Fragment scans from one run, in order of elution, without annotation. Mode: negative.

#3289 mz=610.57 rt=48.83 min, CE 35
* 464.75[4737]
* 520.15[2952]
* 542.12[2206]
* 543.92[6800]
* 563.84[9836]
* 566.79[3264]
* 574.60[3694]
* 575.59[3882]
* 592.01[9999]
* 593.27[5029]

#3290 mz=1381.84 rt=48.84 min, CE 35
* 1308.53[9999]
* 1359.34[3747]

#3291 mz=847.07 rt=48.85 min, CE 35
* 641.10[1241]
* 782.72[845]
* 795.94[9325]
* 800.60[4096]
* 805.07[1383]
* 828.96[9999]
* 829.66[2558]
* 830.99[1706]

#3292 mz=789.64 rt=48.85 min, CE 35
* 321.98[1434]
* 701.05[734]
* 707.07[1032]
* 715.34[1957]
* 721.14[1789]
* 752.88[1146]
* 757.71[1101]
* 771.84[9999]
* 773.07[1036]
* 774.02[1377]

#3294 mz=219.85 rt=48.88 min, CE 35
* 201.08[9999]
* 202.00[3125]
* 203.02[265]

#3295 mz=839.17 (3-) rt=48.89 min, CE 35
* 628.86[360]
* 770.91[699]
* 774.49[2778]
* 793.57[3676]
* 810.82[392]
* 821.01[9999]
* 821.82[591]
* 841.04[1401]
* 1598.33[1474]

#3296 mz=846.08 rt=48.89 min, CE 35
* 696.99[1244]
* 711.76[5117]
* 723.79[5380]
* 754.79[4467]
* 800.28[6122]
* 818.22[1572]
* 825.93[2319]
* 827.88[9999]
* 831.85[8222]

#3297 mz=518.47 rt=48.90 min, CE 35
* 305.67[4160]
* 314.28[1719]
* 373.32[2281]
* 430.10[3762]
* 471.39[2671]
* 472.19[5727]
* 482.13[7187]
* 500.24[9999]
* 500.91[4973]
* 509.17[1872]

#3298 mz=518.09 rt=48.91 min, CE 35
* 261.15[3942]
* 357.31[7084]
* 469.31[2355]
* 472.22[3820]
* 472.95[3986]
* 477.32[2568]
* 482.12[6030]
* 499.91[7392]
* 500.92[9999]
* 509.40[3076]

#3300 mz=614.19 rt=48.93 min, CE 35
* 489.92[2171]
* 552.80[3015]
* 567.89[4365]
* 569.95[5346]
* 572.74[2191]
* 577.94[2964]
* 579.04[3227]
* 584.91[2561]
* 595.47[9003]
* 596.89[9999]

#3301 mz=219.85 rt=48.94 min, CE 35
* 201.09[9999]
* 202.07[2185]
* 203.10[279]

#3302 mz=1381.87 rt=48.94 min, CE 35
* 1190.58[2973]
* 1325.73[9999]

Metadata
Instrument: LTQ-FT (Thermo Fisher Scientific)
Sample: a blank or control run
Data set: LC-MS analysis of parsley
